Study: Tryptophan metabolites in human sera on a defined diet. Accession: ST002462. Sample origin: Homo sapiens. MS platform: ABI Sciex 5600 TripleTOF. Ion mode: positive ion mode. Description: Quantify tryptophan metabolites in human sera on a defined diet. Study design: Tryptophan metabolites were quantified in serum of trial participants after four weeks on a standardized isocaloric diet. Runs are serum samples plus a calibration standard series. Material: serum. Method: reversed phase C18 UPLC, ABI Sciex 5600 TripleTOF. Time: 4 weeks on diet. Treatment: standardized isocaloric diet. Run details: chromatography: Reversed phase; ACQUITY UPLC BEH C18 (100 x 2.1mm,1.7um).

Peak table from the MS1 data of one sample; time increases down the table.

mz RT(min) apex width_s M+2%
110.969 8.93 1.6e2 21 -
133.112 8.93 1.6e2 18 -
153.071 8.93 1.5e2 30 -
165.107 8.93 1.4e2 48 -
110.069 8.93 1.4e2 25 -
370.395 8.93 1.4e2 14 -
140.002 8.93 1.3e2 21 -
163.091 8.93 1.3e2 9 -
177.145 8.93 1.3e2 18 -
144.008 8.93 1.2e2 16 -
267.189 8.93 1.2e2 21 -
107.959 8.93 1.2e2 14 -
115.950 8.93 1.2e2 28 -
203.164 8.93 1.2e2 18 -
101.067 8.93 1.2e2 16 -
132.077 8.93 1.1e2 78 -
126.066 8.93 1.1e2 30 -
113.115 8.93 1.1e2 14 -
315.213 8.93 1.0e2 21 -
336.167 8.93 9.5e1 23 -
256.289 8.93 9.1e1 18 -
239.263 8.93 8.7e1 53 -
110.018 8.93 7.6e1 28 -
130.098 8.93 7.0e1 14 -
343.243 8.97 2.0e2 14 -
297.200 8.97 1.4e2 23 -
397.326 8.97 1.3e2 18 -
371.358 8.97 1.1e2 37 -
392.333 8.97 9.7e1 53 -
157.098 8.97 7.4e1 18 -
285.202 9.05 2.0e2 25 -
97.073 9.05 7.4e1 14 -
303.919 9.05 5.4e1 18 -
138.000 9.05 4.8e1 18 -
117.944 9.09 8.9e2 25 -
113.973 9.09 5.3e2 25 -
195.931 9.09 4.5e2 16 -
195.118 9.09 3.6e2 11 -
95.093 9.09 3.5e2 12 -
156.979 9.09 3.5e2 9 -
124.097 9.09 3.1e2 16 -
97.974 9.09 3.1e2 30 -
101.972 9.09 2.9e2 14 -
279.152 9.09 2.8e2 9 -
195.142 9.09 2.7e2 21 -
251.154 9.09 2.6e2 23 -
114.101 9.09 2.6e2 23 -
85.070 9.09 2.6e2 9 -
108.089 9.09 2.3e2 25 -
203.073 9.09 2.3e2 32 -
171.095 9.09 2.0e2 14 -
137.145 9.09 1.9e2 11 -
145.969 9.09 1.9e2 21 -
123.128 9.09 1.8e2 11 -
172.993 9.09 1.7e2 14 -
167.934 9.09 1.5e2 32 -
103.964 9.09 1.4e2 23 -
270.307 9.09 1.4e2 30 -
178.142 9.09 1.4e2 41 -
253.132 9.09 1.2e2 21 -
111.053 9.09 1.2e2 14 -
99.089 9.09 1.1e2 14 -
105.078 9.09 1.1e2 14 -
99.957 9.09 1.0e2 18 -
87.947 9.09 9.6e1 18 -
99.052 9.09 9.6e1 14 -
131.130 9.09 8.8e1 14 -
278.254 9.09 8.6e1 14 -
186.004 9.09 7.9e1 21 -
60.048 9.12 7.5e2 28 -
277.171 9.12 4.6e2 21 -
315.168 9.12 4.3e2 18 -
126.975 9.12 3.5e2 32 -
237.174 9.12 2.8e2 9 -
157.982 9.12 1.6e2 28 -
56.968 9.12 1.2e2 30 -
252.129 9.12 9.0e1 44 -
209.102 9.12 8.6e1 18 -
251.188 9.12 5.9e1 14 -
133.941 9.12 5.6e1 14 -
217.127 9.16 8.4e2 9 -
122.107 9.16 7.1e2 16 -
115.974 9.16 6.0e2 16 -
225.135 9.16 5.7e2 14 -
255.187 9.16 4.9e2 16 -
100.965 9.16 3.8e2 14 -
186.975 9.16 3.8e2 28 -
118.097 9.16 3.6e2 28 -
141.971 9.16 3.5e2 16 -
140.105 9.16 3.1e2 21 -
220.204 9.16 3.1e2 28 -
186.241 9.16 3.0e2 9 -
151.125 9.16 2.9e2 16 -
128.982 9.16 2.3e2 11 -
137.073 9.16 2.0e2 14 -
241.279 9.16 1.8e2 62 -
144.116 9.16 1.7e2 14 -
97.962 9.16 1.7e2 14 -
102.020 9.16 1.5e2 11 -
132.015 9.16 1.3e2 21 -
182.979 9.16 1.2e2 21 -
181.103 9.16 1.2e2 16 -
311.182 9.16 1.0e2 64 -
221.136 9.16 9.4e1 25 -
341.232 9.20 7.7e2 9 -
151.089 9.20 7.7e1 21 -
258.915 9.20 6.5e1 21 -
155.017 9.20 6.2e1 30 -
145.943 9.24 8.9e2 18 -
194.136 9.24 6.7e2 11 -
391.331 9.24 5.1e2 25 -
315.269 9.24 4.9e2 14 -
149.036 9.24 4.6e2 16 -
173.095 9.24 4.3e2 28 -
281.167 9.24 3.7e2 14 -
463.343 9.24 3.7e2 9 -
208.966 9.24 3.5e2 14 -
149.106 9.24 3.4e2 14 -
143.124 9.24 3.3e2 7 -
142.979 9.24 2.5e2 18 -
228.221 9.24 1.6e2 21 -
355.112 9.24 9.7e1 30 -
167.087 9.24 9.1e1 25 -
115.101 9.24 5.8e1 21 -
403.141 9.28 8.8e1 16 -
195.158 9.32 5.2e2 14 -
325.199 9.32 1.8e2 53 -
211.130 9.32 7.0e1 21 -
235.156 9.39 2.1e2 18 -
330.301 9.39 1.7e2 12 -
243.913 9.39 5.8e1 23 -
297.250 9.43 8.9e2 16 -
352.286 9.43 7.9e2 32 -
315.213 9.43 4.6e2 11 -
241.170 9.43 3.3e2 9 -
283.219 9.43 3.2e2 11 -
135.092 9.43 2.4e2 9 -
339.302 9.43 2.3e2 14 -
293.173 9.43 1.8e2 14 -
123.066 9.43 1.5e2 34 -
234.118 9.43 1.5e2 9 -
126.065 9.43 1.5e2 11 -
274.119 9.43 1.1e2 16 -
169.102 9.43 9.9e1 16 -
158.018 9.43 9.6e1 21 -
171.014 9.43 9.5e1 32 -
217.884 9.43 8.5e1 23 -
225.281 9.43 8.2e1 21 -
125.072 9.43 8.1e1 14 -
158.098 9.43 8.1e1 30 -
101.069 9.43 6.9e1 21 -
132.113 9.43 5.0e1 14 -
114.981 9.47 2.3e2 83 -
392.335 9.47 1.1e2 21 -
281.083 9.47 8.1e1 21 -
169.139 9.47 8.1e1 16 -
250.206 9.51 1.8e2 16 -
331.246 9.51 1.5e2 21 -
297.202 9.51 1.4e2 7 -
253.135 9.51 1.2e2 16 -
393.341 9.51 9.6e1 23 -
130.098 9.51 8.7e1 30 -
125.998 9.51 8.4e1 57 -
191.123 9.51 6.3e1 18 -
369.317 9.55 7.9e2 14 -
199.120 9.55 1.2e2 18 -
177.147 9.55 9.4e1 16 -
73.950 9.55 8.4e1 85 -
113.044 9.55 7.5e1 41 -
184.154 9.55 7.2e1 21 -
283.222 9.58 6.8e2 18 -
217.129 9.58 4.6e2 16 -
199.190 9.58 4.5e2 16 -
255.186 9.58 4.1e2 14 -
307.188 9.58 2.2e2 18 -
294.276 9.58 2.0e2 21 -
197.140 9.58 1.6e2 14 -
211.154 9.58 1.5e2 18 -
94.973 9.58 1.4e2 60 -
111.125 9.58 1.2e2 21 -
125.976 9.58 1.0e2 60 -
182.981 9.58 8.4e1 28 -
144.011 9.58 7.1e1 14 -
90.954 9.58 6.9e1 30 -
309.201 9.58 6.9e1 14 -
108.970 9.58 6.8e1 14 -
253.170 9.62 2.3e2 32 -
137.999 9.62 7.3e1 23 -
109.075 9.62 7.0e1 18 -
134.082 9.62 5.5e1 16 -
155.121 9.66 5.3e2 12 -
111.089 9.66 5.0e2 12 -
355.148 9.66 4.6e2 16 -
235.195 9.66 3.2e2 21 -
139.089 9.66 3.0e2 7 -
203.073 9.66 2.0e2 21 -
144.079 9.66 1.9e2 18 -
179.124 9.66 1.9e2 18 -
128.081 9.66 9.1e1 18 -
158.133 9.66 8.6e1 69 -
